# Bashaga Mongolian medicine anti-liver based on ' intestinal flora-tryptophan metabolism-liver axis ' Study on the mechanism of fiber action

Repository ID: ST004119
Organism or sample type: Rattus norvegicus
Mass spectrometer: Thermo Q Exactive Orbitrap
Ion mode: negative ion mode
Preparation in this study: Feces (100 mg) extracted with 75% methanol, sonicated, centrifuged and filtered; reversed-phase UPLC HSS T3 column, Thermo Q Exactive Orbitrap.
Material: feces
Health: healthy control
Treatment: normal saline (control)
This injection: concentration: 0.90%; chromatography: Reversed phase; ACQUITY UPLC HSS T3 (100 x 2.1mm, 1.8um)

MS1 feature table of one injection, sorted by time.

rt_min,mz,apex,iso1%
0.56,184.881,3.0e4,-
0.56,276.875,2.2e4,-
0.56,310.865,1.8e4,-
0.56,258.857,1.5e4,-
0.56,171.891,1.4e4,-
0.56,147.939,1.3e4,-
0.60,163.928,1.3e5,-
0.60,246.895,5.2e4,-
0.60,420.814,5.1e4,-
0.60,152.894,3.3e4,-
0.60,207.878,2.5e4,-
0.60,296.810,2.4e4,-
0.60,298.733,2.0e4,-
0.60,237.930,1.9e4,-
0.60,292.896,1.8e4,-
0.60,304.914,1.7e4,-
0.60,261.882,1.1e4,-
0.60,425.789,8.4e3,-
0.63,252.846,3.2e4,-
0.63,326.749,3.0e4,-
0.63,275.863,2.0e4,-
0.63,145.880,1.7e4,-
0.63,292.909,1.6e4,-
0.67,413.791,9.5e3,-
0.70,307.856,2.6e5,-
0.70,320.886,4.4e4,-
0.70,337.877,2.4e4,-
0.70,318.814,2.2e4,-
0.70,234.820,1.8e4,-
0.70,159.854,1.7e4,-
0.74,325.864,1.9e4,-
0.74,362.783,1.8e4,-
0.74,498.784,1.7e4,-
0.74,374.784,1.6e4,-
0.74,203.798,1.6e4,-
0.74,276.859,1.4e4,-
0.74,224.821,9.7e3,-
0.74,267.911,8.9e3,-
0.78,116.923,4.4e4,-
0.78,205.902,2.4e4,-
0.78,284.901,2.2e4,-
0.78,219.931,2.2e4,-
0.78,334.789,1.7e4,-
0.81,102.947,1.2e5,-
0.81,217.884,1.8e4,-
0.81,182.896,1.7e4,-
0.81,305.891,9.9e3,-
0.81,101.924,9.1e3,-
0.85,395.792,2.6e4,-
0.85,243.886,2.3e4,-
0.85,307.844,1.8e4,-
0.85,500.784,1.1e4,-
0.88,324.846,1.2e5,-
0.88,341.836,5.2e4,-
0.88,248.893,3.3e4,-
0.88,313.812,1.9e4,-
0.88,253.849,1.7e4,-
0.96,247.899,1.6e5,-
0.99,389.887,4.2e5,-
0.99,322.917,2.9e5,-
0.99,316.894,2.2e5,-
0.99,280.921,2.2e5,-
0.99,150.946,2.0e5,-
0.99,306.910,2.0e5,-
0.99,344.889,1.9e5,-
0.99,405.864,1.5e5,-
0.99,413.864,1.4e5,-
1.02,489.916,4.5e5,-
1.02,281.917,4.1e5,-
1.02,156.962,3.7e5,-
1.02,376.910,3.5e5,-
1.02,164.963,3.3e5,-
1.02,491.914,3.2e5,-
1.02,256.964,3.2e5,-
1.02,490.901,2.9e5,-
1.02,375.934,2.9e5,-
1.02,503.867,2.1e5,-
1.02,278.915,2.0e5,-
1.02,266.925,1.9e5,-
1.02,228.969,1.8e5,-
1.02,391.884,1.5e5,-
1.02,251.925,1.3e5,-
1.02,165.939,1.2e5,-
1.02,428.840,1.2e5,-
1.02,263.958,6.6e4,-
1.02,102.987,5.1e4,-
1.06,234.935,4.0e5,-
1.06,230.908,2.7e5,-
1.06,147.973,2.2e5,-
1.06,276.914,2.0e5,-
1.06,236.932,1.9e5,-
1.06,292.930,1.9e5,-
1.06,278.907,1.6e5,-
1.06,414.861,1.6e5,-
1.06,303.912,1.2e5,-
1.09,148.949,3.9e5,-
1.09,145.930,2.5e5,-
1.09,158.971,1.5e5,-
1.09,118.965,4.1e4,-
1.13,190.928,3.7e5,-
1.13,362.941,3.4e5,-
1.13,259.930,3.2e5,-
1.13,216.939,1.7e5,-
1.13,345.889,1.3e5,-
1.16,343.892,3.4e5,-
1.16,248.960,3.4e5,-
1.16,327.918,2.7e5,-
1.16,258.917,2.5e5,-
1.16,297.898,2.2e5,-
1.16,281.925,1.3e5,-
1.16,266.932,7.6e4,-
1.20,162.939,2.9e5,-
1.24,146.965,4.5e5,-
1.24,118.930,1.6e5,-
1.27,145.061,4.3e5,-
1.27,231.023,1.3e5,-
1.27,307.151,1.2e5,-
1.27,302.136,1.1e5,-
1.27,390.152,1.1e5,-
1.27,214.020,9.1e4,-
1.30,205.082,4.7e5,-
1.30,261.073,4.4e5,-
1.30,124.006,4.3e5,-
1.30,175.072,4.3e5,-
1.30,125.872,4.1e5,-
1.30,122.893,3.9e5,-
1.30,277.033,3.6e5,-
1.30,289.141,3.4e5,-
1.30,204.087,3.3e5,-
1.30,168.027,3.1e5,-
1.30,157.061,2.9e5,-
1.30,171.005,2.9e5,-
1.30,219.845,2.9e5,-
1.30,317.147,2.8e5,-
1.30,203.799,2.7e5,-
1.30,204.004,2.7e5,-
1.30,236.034,2.7e5,-
1.30,275.054,2.7e5,-
1.30,276.987,2.6e5,-
1.30,157.862,2.6e5,-
1.30,232.094,2.5e5,-
1.30,202.083,2.1e5,-
1.30,334.126,2.1e5,-
1.30,217.047,2.1e5,-
1.30,232.046,2.1e5,-
1.30,260.125,2.0e5,-
1.30,221.842,1.9e5,-
1.30,313.950,1.8e5,-
1.30,286.060,1.8e5,-
1.30,258.039,1.7e5,-
1.30,190.965,1.7e5,-
1.30,154.017,1.6e5,-
1.30,250.093,1.5e5,-
1.30,400.147,1.4e5,-
1.30,272.008,1.3e5,-
1.30,399.046,1.3e5,-
1.30,321.130,1.2e5,-
1.30,313.974,1.2e5,-
1.30,124.890,1.1e5,-
1.30,241.793,1.1e5,-
1.30,123.901,1.1e5,-
1.30,321.087,1.0e5,-
1.30,289.033,1.0e5,-
1.30,229.998,1.0e5,-
1.30,143.864,9.3e4,-
1.30,287.136,9.2e4,-
1.34,110.984,4.6e5,-
1.34,180.033,4.5e5,-
1.34,240.018,4.5e5,-
1.34,270.959,3.8e5,-
1.34,381.108,3.5e5,-
1.34,209.066,3.1e5,-
1.34,167.996,2.9e5,-
1.34,346.010,2.7e5,-
1.34,210.007,2.6e5,-
1.34,288.953,2.4e5,-
1.34,446.178,2.2e5,-
1.34,200.056,2.0e5,-
1.34,280.104,1.9e5,-
1.34,374.085,1.9e5,-
1.34,321.963,1.8e5,-
1.34,275.125,1.6e5,-
1.34,212.023,1.6e5,-
1.34,269.941,1.5e5,-
1.34,242.034,1.5e5,-
1.34,272.045,1.5e5,-
1.34,237.938,1.4e5,-
1.34,355.088,1.3e5,-
1.34,256.997,1.3e5,-
1.34,218.067,1.3e5,-
1.34,379.021,1.2e5,-
1.34,181.071,1.2e5,-
1.34,188.002,1.1e5,-
1.34,116.034,1.1e5,-
1.34,178.883,1.1e5,-
1.34,228.062,1.1e5,-
1.34,307.915,1.1e5,-
1.34,248.077,1.0e5,-
1.34,375.060,9.5e4,-
1.34,302.055,8.6e4,-
